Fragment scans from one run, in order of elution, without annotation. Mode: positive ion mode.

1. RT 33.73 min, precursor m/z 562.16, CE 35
#M/Z, Abundance
160.97, 17
193.03, 95
211.95, 4
314.02, 20
334.14, 5
370.11, 100
544.38, 4

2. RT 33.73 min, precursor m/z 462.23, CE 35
#M/Z, Abundance
192.98, 27
221.97, 26
240.23, 25
287.06, 24
294.06, 36
300.34, 21
387.36, 33
391.14, 29
444.20, 100
445.40, 60

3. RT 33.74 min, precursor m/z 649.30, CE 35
#M/Z, Abundance
187.97, 44
205.08, 100
265.10, 6
630.29, 5

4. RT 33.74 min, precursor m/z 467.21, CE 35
#M/Z, Abundance
148.01, 14
160.08, 85
190.03, 18
191.05, 62
202.03, 13
305.17, 100
353.22, 32
406.14, 37
418.15, 17
424.25, 13

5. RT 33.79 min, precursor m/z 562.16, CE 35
#M/Z, Abundance
160.98, 18
192.99, 100
212.05, 3
314.00, 26
334.16, 5
370.10, 96

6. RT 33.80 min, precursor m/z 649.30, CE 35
#M/Z, Abundance
188.06, 40
205.08, 100
265.11, 6

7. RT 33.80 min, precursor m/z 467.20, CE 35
#M/Z, Abundance
159.95, 100
190.01, 27
191.00, 66
214.13, 17
305.22, 43
353.19, 42
388.27, 17
406.27, 37
418.30, 16
424.29, 15

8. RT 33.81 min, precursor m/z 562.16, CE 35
#M/Z, Abundance
161.02, 17
192.97, 98
194.12, 12
212.07, 3
313.88, 28
315.03, 5
334.15, 4
370.08, 100
371.13, 13

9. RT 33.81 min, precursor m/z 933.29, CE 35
#M/Z, Abundance
444.56, 75
447.09, 68
463.24, 100
478.97, 53
770.93, 60
824.16, 94
842.12, 68
856.46, 71
914.02, 83
915.37, 87

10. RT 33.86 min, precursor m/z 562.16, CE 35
#M/Z, Abundance
161.02, 18
192.97, 100
313.85, 27
334.09, 4
370.11, 96

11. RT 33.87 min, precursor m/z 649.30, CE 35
#M/Z, Abundance
187.99, 37
204.98, 100
265.17, 5

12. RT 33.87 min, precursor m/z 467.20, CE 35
#M/Z, Abundance
148.04, 15
159.99, 100
190.03, 26
191.02, 69
214.11, 15
305.19, 52
353.23, 34
388.24, 16
406.17, 37
424.23, 17

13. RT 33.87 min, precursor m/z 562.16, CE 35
#M/Z, Abundance
160.93, 16
192.99, 98
194.02, 9
313.92, 26
315.02, 3
334.09, 4
370.09, 100
371.17, 10

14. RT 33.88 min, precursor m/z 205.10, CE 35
#M/Z, Abundance
187.96, 100

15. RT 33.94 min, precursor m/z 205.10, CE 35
#M/Z, Abundance
187.99, 100

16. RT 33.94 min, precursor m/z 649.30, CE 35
#M/Z, Abundance
188.01, 40
189.05, 10
205.00, 100
205.95, 19
265.17, 3

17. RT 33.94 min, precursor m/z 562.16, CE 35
#M/Z, Abundance
160.98, 16
192.99, 98
194.07, 10
313.91, 24
334.09, 4
370.12, 100
371.13, 11

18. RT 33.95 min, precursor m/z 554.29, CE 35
#M/Z, Abundance
155.93, 24
205.05, 8
240.17, 8
251.12, 22
258.09, 22
269.12, 76
286.05, 100
399.12, 47
425.37, 12
536.16, 82

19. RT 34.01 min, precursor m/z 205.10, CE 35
#M/Z, Abundance
188.01, 100

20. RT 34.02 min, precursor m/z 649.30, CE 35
#M/Z, Abundance
188.07, 33
188.97, 12
205.03, 100
206.10, 35
575.26, 6
632.32, 8
640.69, 3

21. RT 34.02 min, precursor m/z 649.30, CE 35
#M/Z, Abundance
187.99, 46
189.09, 29
205.03, 100
206.05, 81
207.07, 16
519.29, 17
531.09, 20
536.34, 23
619.40, 22
633.53, 18

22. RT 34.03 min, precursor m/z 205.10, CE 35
#M/Z, Abundance
188.11, 6
188.99, 100

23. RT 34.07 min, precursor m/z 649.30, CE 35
#M/Z, Abundance
187.99, 37
189.06, 11
205.00, 100
206.05, 27
265.09, 7
428.08, 4
557.29, 3
575.31, 3
632.46, 9
640.75, 3

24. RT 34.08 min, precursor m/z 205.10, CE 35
#M/Z, Abundance
188.13, 4
189.04, 100

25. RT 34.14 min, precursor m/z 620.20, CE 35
#M/Z, Abundance
193.09, 30
313.97, 19
410.16, 4
428.13, 100

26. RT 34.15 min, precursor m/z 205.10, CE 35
#M/Z, Abundance
188.18, 5
188.99, 100

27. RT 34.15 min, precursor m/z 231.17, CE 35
#M/Z, Abundance
71.86, 100
131.98, 26
185.03, 18
213.05, 21

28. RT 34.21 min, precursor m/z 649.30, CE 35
#M/Z, Abundance
188.07, 38
205.07, 100

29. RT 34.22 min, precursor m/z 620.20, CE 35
#M/Z, Abundance
193.06, 27
212.06, 4
313.93, 19
428.15, 100

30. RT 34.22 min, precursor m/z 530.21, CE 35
#M/Z, Abundance
188.02, 12
205.07, 20
308.11, 100
325.95, 62
330.09, 12
344.32, 18
492.04, 13
497.13, 14
512.34, 62
521.66, 17

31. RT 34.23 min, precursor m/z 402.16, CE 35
#M/Z, Abundance
187.10, 5
201.20, 7
235.07, 4
322.21, 9
366.10, 14
384.13, 100

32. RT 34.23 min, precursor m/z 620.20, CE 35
#M/Z, Abundance
192.99, 36
194.06, 20
211.96, 5
314.01, 21
314.93, 20
393.20, 4
428.14, 84
429.20, 100
603.29, 5

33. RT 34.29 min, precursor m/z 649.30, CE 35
#M/Z, Abundance
187.97, 39
204.98, 100

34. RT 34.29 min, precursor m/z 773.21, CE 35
#M/Z, Abundance
303.18, 37
449.17, 7
465.15, 100
610.99, 44
626.95, 57

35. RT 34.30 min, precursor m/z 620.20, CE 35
#M/Z, Abundance
192.99, 30
212.05, 4
314.00, 19
392.17, 3
410.12, 4
428.12, 100

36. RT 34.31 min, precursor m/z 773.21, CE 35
#M/Z, Abundance
303.03, 39
449.21, 13
465.05, 100
466.11, 8
611.04, 51
612.09, 3
627.01, 72
628.01, 5
755.23, 3

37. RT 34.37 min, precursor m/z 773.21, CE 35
#M/Z, Abundance
303.12, 40
449.06, 10
465.10, 100
611.02, 43
627.00, 57

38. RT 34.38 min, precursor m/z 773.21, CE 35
#M/Z, Abundance
303.15, 33
449.19, 9
465.09, 100
611.04, 47
626.96, 58

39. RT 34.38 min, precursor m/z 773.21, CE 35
#M/Z, Abundance
303.10, 29
304.19, 17
305.20, 27
465.06, 38
466.12, 56
467.18, 100
612.12, 16
613.05, 47
628.26, 44
629.04, 86

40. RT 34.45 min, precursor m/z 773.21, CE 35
#M/Z, Abundance
303.07, 37
449.25, 8
465.14, 100
611.01, 34
626.95, 53

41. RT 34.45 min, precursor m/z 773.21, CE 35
#M/Z, Abundance
303.12, 33
449.13, 10
465.11, 100
611.10, 48
627.06, 60

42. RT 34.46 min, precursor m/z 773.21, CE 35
#M/Z, Abundance
303.06, 36
304.10, 21
305.21, 31
465.01, 51
466.07, 77
467.18, 100
612.17, 25
613.07, 49
627.99, 29
629.07, 72

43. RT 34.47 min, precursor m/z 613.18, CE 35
#M/Z, Abundance
288.15, 27
305.23, 28
400.37, 25
449.11, 36
451.21, 32
466.10, 35
467.09, 100
491.13, 18
594.67, 18
595.40, 27

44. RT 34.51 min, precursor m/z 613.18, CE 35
#M/Z, Abundance
305.18, 44
347.03, 26
400.29, 26
449.09, 62
450.35, 29
451.08, 81
466.29, 75
467.16, 100
538.27, 31
594.90, 79

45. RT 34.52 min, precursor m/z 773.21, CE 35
#M/Z, Abundance
303.12, 36
304.07, 32
305.08, 16
465.08, 47
466.01, 52
467.15, 100
612.09, 23
613.11, 57
628.13, 24
629.05, 86

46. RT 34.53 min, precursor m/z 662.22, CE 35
#M/Z, Abundance
193.00, 4
308.08, 56
371.02, 3
500.11, 100

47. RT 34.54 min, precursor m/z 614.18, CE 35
#M/Z, Abundance
242.14, 50
400.26, 100
468.12, 48
526.49, 46
538.30, 60
539.20, 98
543.03, 48
562.17, 73
578.12, 47
596.60, 69

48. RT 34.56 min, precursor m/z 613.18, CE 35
#M/Z, Abundance
305.14, 59
346.94, 20
433.10, 21
449.13, 55
450.97, 100
466.23, 47
466.97, 73
491.07, 25
577.29, 18
595.23, 44

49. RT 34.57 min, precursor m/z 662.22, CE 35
#M/Z, Abundance
192.98, 4
308.07, 54
500.03, 100

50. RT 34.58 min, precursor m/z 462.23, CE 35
#M/Z, Abundance
224.81, 33
241.08, 27
265.16, 63
294.25, 19
344.92, 29
417.15, 20
426.06, 23
444.49, 100
451.19, 44
453.03, 48

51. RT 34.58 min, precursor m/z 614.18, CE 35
#M/Z, Abundance
286.04, 58
287.14, 56
332.08, 64
468.31, 92
539.33, 89
555.56, 66
570.38, 63
595.40, 84
596.48, 100
605.14, 64

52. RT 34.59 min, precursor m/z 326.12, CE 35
#M/Z, Abundance
268.19, 11
269.19, 45
270.25, 4
290.08, 100
308.08, 65

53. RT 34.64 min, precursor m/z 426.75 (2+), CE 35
#M/Z, Abundance
286.01, 51
362.40, 74
375.31, 88
380.46, 56
389.24, 94
408.93, 41
417.94, 79
454.34, 67
567.38, 100
664.43, 59

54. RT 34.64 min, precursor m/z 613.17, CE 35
#M/Z, Abundance
307.43, 41
366.44, 39
451.86, 95
468.04, 67
480.71, 37
539.42, 86
552.49, 39
569.61, 75
570.77, 49
596.33, 100

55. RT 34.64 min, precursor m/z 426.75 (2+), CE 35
#M/Z, Abundance
258.04, 29
286.03, 51
317.31, 32
362.42, 51
375.46, 100
389.49, 88
417.95, 74
454.35, 55
567.34, 86
664.47, 51

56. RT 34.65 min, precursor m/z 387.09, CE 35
#M/Z, Abundance
175.09, 54
177.02, 34
212.96, 61
256.12, 20
272.32, 20
312.03, 37
343.20, 20
369.31, 64
377.57, 100
378.34, 37

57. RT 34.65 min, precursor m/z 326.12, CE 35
#M/Z, Abundance
268.10, 9
269.21, 39
270.25, 3
290.14, 100
308.08, 37

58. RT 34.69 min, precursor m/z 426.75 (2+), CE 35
#M/Z, Abundance
286.07, 52
362.38, 56
375.32, 84
380.45, 36
389.40, 100
408.92, 34
417.94, 66
454.32, 68
567.40, 97
664.43, 62

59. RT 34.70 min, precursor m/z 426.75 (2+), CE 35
#M/Z, Abundance
286.05, 59
362.51, 81
375.39, 82
380.61, 40
389.37, 100
417.95, 88
454.30, 63
567.42, 100
568.42, 41
664.38, 60

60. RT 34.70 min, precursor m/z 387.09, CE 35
#M/Z, Abundance
175.01, 100
185.10, 22
212.25, 22
213.11, 90
256.08, 30
311.20, 21
312.14, 37
368.39, 18
369.25, 57
378.16, 25

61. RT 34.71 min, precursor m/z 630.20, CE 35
#M/Z, Abundance
431.25, 100
432.35, 52
466.31, 43
467.45, 42
510.16, 66
555.38, 40
586.19, 61
611.59, 66
612.51, 63
617.52, 40

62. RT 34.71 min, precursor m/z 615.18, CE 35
#M/Z, Abundance
387.36, 62
417.28, 72
468.83, 60
496.08, 98
521.59, 53
548.11, 64
582.28, 62
587.40, 94
596.63, 54
597.44, 100

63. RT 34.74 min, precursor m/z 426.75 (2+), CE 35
#M/Z, Abundance
286.07, 52
317.29, 39
362.43, 53
375.43, 100
380.48, 38
389.40, 89
417.89, 83
454.31, 56
567.41, 96
664.39, 54

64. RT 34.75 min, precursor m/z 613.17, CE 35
#M/Z, Abundance
417.41, 42
453.36, 31
468.38, 30
496.29, 49
502.45, 36
541.26, 29
555.33, 33
585.69, 30
596.33, 77
597.29, 100

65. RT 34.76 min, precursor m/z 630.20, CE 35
#M/Z, Abundance
316.19, 24
427.30, 15
431.29, 100
467.17, 28
510.29, 30
522.06, 16
561.19, 15
611.37, 26
612.43, 22
620.67, 19

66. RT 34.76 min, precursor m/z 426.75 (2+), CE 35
#M/Z, Abundance
286.05, 49
362.42, 78
375.29, 91
380.40, 41
389.42, 100
409.01, 48
418.00, 86
454.33, 68
567.38, 87
664.46, 69

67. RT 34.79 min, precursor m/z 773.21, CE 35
#M/Z, Abundance
303.14, 35
449.20, 11
465.05, 100
611.13, 38
627.00, 55
754.17, 4
755.28, 5

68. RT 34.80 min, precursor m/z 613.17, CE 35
#M/Z, Abundance
288.11, 25
380.14, 43
387.43, 31
417.30, 44
496.11, 27
508.54, 22
509.53, 22
596.70, 43
597.37, 100
605.47, 24

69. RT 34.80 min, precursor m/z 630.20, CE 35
#M/Z, Abundance
316.30, 18
409.38, 12
431.27, 100
432.34, 28
467.35, 16
510.34, 44
511.15, 11
611.40, 26
612.46, 21
620.97, 20

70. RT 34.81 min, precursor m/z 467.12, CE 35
#M/Z, Abundance
253.15, 21
297.15, 15
305.12, 100
362.06, 57
400.90, 13
423.10, 13
424.23, 15
430.36, 16
448.64, 14
449.36, 63

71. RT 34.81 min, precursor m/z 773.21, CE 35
#M/Z, Abundance
303.08, 44
345.16, 9
449.05, 9
465.06, 100
466.13, 46
610.96, 55
612.05, 24
626.92, 52
628.12, 30
756.29, 11

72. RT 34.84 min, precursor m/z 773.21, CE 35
#M/Z, Abundance
303.08, 45
304.26, 3
413.13, 5
449.01, 7
465.05, 100
466.09, 3
610.93, 59
627.08, 79
696.32, 3
764.51, 3

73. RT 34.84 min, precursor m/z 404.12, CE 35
#M/Z, Abundance
177.06, 26
201.36, 21
219.04, 62
297.42, 21
298.21, 74
331.13, 27
368.40, 24
385.25, 46
386.33, 100
387.18, 21

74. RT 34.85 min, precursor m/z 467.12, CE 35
#M/Z, Abundance
159.98, 30
253.12, 36
305.20, 97
346.96, 26
362.09, 66
378.18, 27
431.25, 37
449.20, 100
455.17, 31
457.34, 22

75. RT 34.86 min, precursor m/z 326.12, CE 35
#M/Z, Abundance
210.96, 7
213.10, 4
268.29, 29
269.19, 100
270.19, 12
271.97, 9
278.14, 5
290.05, 71
290.98, 4
308.09, 50

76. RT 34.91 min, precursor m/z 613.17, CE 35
#M/Z, Abundance
305.14, 38
347.12, 23
433.16, 29
447.14, 30
449.15, 49
450.98, 100
467.00, 63
577.16, 25
594.50, 15
595.23, 34

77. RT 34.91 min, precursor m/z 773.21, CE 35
#M/Z, Abundance
303.13, 42
413.22, 3
449.16, 6
465.11, 100
610.92, 36
627.01, 58
715.59, 3
755.41, 10

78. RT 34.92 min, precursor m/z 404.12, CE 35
#M/Z, Abundance
176.95, 34
286.04, 17
298.06, 29
323.49, 16
331.26, 20
375.53, 16
385.41, 43
386.27, 100
387.18, 24
394.65, 16

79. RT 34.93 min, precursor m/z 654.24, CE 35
#M/Z, Abundance
346.18, 100
492.28, 4
508.22, 26

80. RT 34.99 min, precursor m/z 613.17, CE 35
#M/Z, Abundance
305.10, 45
347.09, 23
433.13, 25
447.13, 20
449.08, 49
451.07, 100
466.95, 71
577.18, 24
594.58, 37
595.36, 41

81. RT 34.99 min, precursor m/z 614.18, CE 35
#M/Z, Abundance
261.07, 24
332.29, 18
362.22, 22
380.28, 100
397.17, 16
450.14, 21
452.17, 28
468.19, 20
595.74, 17
596.46, 66

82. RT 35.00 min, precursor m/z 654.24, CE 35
#M/Z, Abundance
346.16, 100
492.21, 4
508.15, 22
636.28, 3

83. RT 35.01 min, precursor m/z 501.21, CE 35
#M/Z, Abundance
175.09, 8
255.15, 4
288.28, 20
299.12, 4
457.31, 100

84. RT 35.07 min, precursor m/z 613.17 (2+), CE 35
#M/Z, Abundance
304.99, 28
414.88, 17
433.04, 23
448.94, 19
450.42, 17
451.08, 46
467.13, 43
497.22, 20
595.16, 100
603.51, 20

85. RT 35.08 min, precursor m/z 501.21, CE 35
#M/Z, Abundance
175.08, 6
255.18, 3
288.22, 19
299.17, 4
384.51, 5
415.14, 3
457.27, 100

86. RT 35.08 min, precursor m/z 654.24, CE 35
#M/Z, Abundance
346.24, 100
492.15, 4
508.21, 21
636.37, 5

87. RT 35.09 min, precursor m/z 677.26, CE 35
#M/Z, Abundance
322.11, 65
353.21, 20
448.33, 17
466.21, 17
484.24, 30
515.17, 100
543.44, 20
553.09, 17
639.62, 26
658.50, 23

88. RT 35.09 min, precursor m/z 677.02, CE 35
#M/Z, Abundance
322.18, 51
324.98, 13
353.19, 31
454.31, 12
466.32, 16
484.26, 14
515.31, 100
543.27, 12
641.25, 13
659.42, 14

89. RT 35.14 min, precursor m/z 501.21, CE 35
#M/Z, Abundance
175.13, 6
255.13, 4
288.22, 20
299.04, 4
327.04, 3
384.50, 7
415.05, 6
457.28, 100

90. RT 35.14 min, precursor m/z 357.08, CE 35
#M/Z, Abundance
225.40, 27
267.13, 20
297.19, 22
306.62, 20
311.16, 26
329.33, 29
338.37, 41
339.22, 100
340.25, 18
347.83, 63

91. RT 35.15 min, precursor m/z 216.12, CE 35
#M/Z, Abundance
125.95, 31
198.01, 100

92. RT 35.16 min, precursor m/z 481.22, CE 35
#M/Z, Abundance
159.94, 100
189.99, 34
191.00, 61
202.07, 22
214.03, 22
402.29, 25
420.30, 51
432.28, 24
438.36, 21
463.27, 39

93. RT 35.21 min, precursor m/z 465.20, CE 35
#M/Z, Abundance
196.05, 3
213.00, 5
235.00, 5
253.19, 28
332.14, 5
350.20, 4
360.18, 100
429.20, 14
447.20, 40

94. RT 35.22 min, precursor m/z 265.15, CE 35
#M/Z, Abundance
119.94, 100
219.18, 18
247.00, 11

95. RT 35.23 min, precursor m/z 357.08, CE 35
#M/Z, Abundance
140.98, 28
159.03, 11
187.04, 39
283.73, 8
300.19, 23
311.25, 9
339.24, 34
348.14, 100
348.86, 15
350.94, 9

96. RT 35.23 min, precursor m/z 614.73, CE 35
#M/Z, Abundance
453.31, 71
484.85, 25
521.10, 25
553.38, 35
570.00, 35
571.22, 100
578.26, 28
582.83, 35
596.27, 85
597.30, 97

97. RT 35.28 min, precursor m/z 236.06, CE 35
#M/Z, Abundance
188.07, 13
190.00, 32
217.90, 100

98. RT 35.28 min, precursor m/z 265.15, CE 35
#M/Z, Abundance
119.91, 100
219.12, 21
247.01, 11

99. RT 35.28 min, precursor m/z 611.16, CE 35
#M/Z, Abundance
473.17, 35
491.18, 11
497.31, 3
515.30, 4
527.16, 9
539.22, 7
545.17, 17
557.19, 8
575.17, 32
593.14, 100

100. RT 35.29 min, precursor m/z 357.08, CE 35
#M/Z, Abundance
141.01, 16
187.02, 31
269.98, 12
300.04, 12
314.37, 12
338.29, 14
339.12, 44
342.16, 75
348.14, 100
348.86, 20

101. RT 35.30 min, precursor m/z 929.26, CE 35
#M/Z, Abundance
619.32, 61
620.37, 65
621.25, 57
680.50, 35
748.98, 76
871.38, 39
877.33, 67
909.93, 54
910.65, 40
911.65, 100

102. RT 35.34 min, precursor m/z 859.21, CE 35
#M/Z, Abundance
303.04, 39
449.09, 4
465.05, 36
551.12, 8
611.19, 5
696.68, 4
697.39, 5
713.10, 100
841.18, 5

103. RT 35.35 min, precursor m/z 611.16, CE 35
#M/Z, Abundance
473.16, 33
491.16, 11
497.21, 4
515.23, 4
527.14, 10
539.30, 6
545.38, 9
557.20, 6
575.16, 27
593.12, 100

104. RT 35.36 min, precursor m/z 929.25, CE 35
#M/Z, Abundance
620.10, 63
692.37, 33
705.06, 59
748.37, 28
796.06, 74
830.37, 38
883.18, 71
892.41, 48
905.45, 100
917.53, 39

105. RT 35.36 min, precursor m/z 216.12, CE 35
#M/Z, Abundance
125.95, 30
198.06, 100

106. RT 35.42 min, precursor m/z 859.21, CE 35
#M/Z, Abundance
303.12, 39
449.17, 5
465.07, 36
551.06, 17
611.02, 6
697.13, 4
713.12, 100
841.41, 3

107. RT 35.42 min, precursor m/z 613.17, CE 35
#M/Z, Abundance
449.21, 24
450.95, 27
467.00, 47
475.18, 28
493.20, 22
528.95, 29
577.07, 45
594.39, 100
595.29, 94
600.02, 43

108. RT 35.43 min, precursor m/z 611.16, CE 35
#M/Z, Abundance
473.24, 33
491.09, 12
497.26, 6
527.15, 11
539.26, 6
545.09, 15
557.20, 8
575.15, 28
592.60, 11
593.21, 100

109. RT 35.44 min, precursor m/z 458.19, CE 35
#M/Z, Abundance
231.02, 42
246.08, 47
290.95, 79
311.18, 100
326.18, 42
343.19, 39
363.02, 55
380.96, 94
440.42, 66
441.42, 56

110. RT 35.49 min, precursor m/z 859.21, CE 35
#M/Z, Abundance
303.02, 48
465.05, 39
533.08, 4
551.13, 17
611.07, 5
697.09, 8
712.55, 7
713.16, 100

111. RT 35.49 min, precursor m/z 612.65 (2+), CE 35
#M/Z, Abundance
449.25, 36
451.09, 24
467.01, 27
571.48, 36
577.15, 27
592.14, 24
594.49, 84
595.17, 100
600.49, 31
695.21, 31

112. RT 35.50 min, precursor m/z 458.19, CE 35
#M/Z, Abundance
231.05, 40
283.27, 30
290.91, 100
311.03, 99
343.05, 59
345.18, 29
363.13, 50
380.91, 88
440.23, 96
441.34, 53

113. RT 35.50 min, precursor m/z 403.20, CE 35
#M/Z, Abundance
184.94, 18
219.06, 71
253.08, 9
298.12, 63
344.18, 13
385.18, 100
387.42, 9
390.23, 12
390.92, 9
394.02, 16

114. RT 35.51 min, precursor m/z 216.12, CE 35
#M/Z, Abundance
125.96, 31
198.08, 100

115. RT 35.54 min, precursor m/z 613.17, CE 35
#M/Z, Abundance
225.11, 31
449.37, 29
451.04, 24
467.17, 28
473.01, 24
474.15, 25
594.19, 58
595.27, 100
600.53, 28
604.03, 23

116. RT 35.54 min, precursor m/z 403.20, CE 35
#M/Z, Abundance
185.06, 10
219.12, 43
241.08, 9
253.27, 10
298.08, 54
321.78, 9
328.24, 8
385.31, 100
391.23, 8
393.87, 14

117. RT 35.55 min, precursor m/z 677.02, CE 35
#M/Z, Abundance
496.13, 66
530.28, 73
547.07, 62
586.85, 45
601.38, 58
640.70, 46
658.19, 100
659.15, 72
660.49, 56
669.12, 53

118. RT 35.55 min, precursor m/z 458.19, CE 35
#M/Z, Abundance
230.83, 29
283.04, 20
290.90, 71
311.12, 100
343.12, 22
344.76, 26
363.11, 32
380.91, 60
440.09, 69
441.42, 43

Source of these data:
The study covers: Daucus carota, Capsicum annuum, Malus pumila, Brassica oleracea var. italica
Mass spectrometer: LTQ-FT (Thermo Fisher Scientific)
Run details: isolate: KDRI2022_SE62_KP010; tissue: peeled fruit; organism: Citrus unshiu
Study: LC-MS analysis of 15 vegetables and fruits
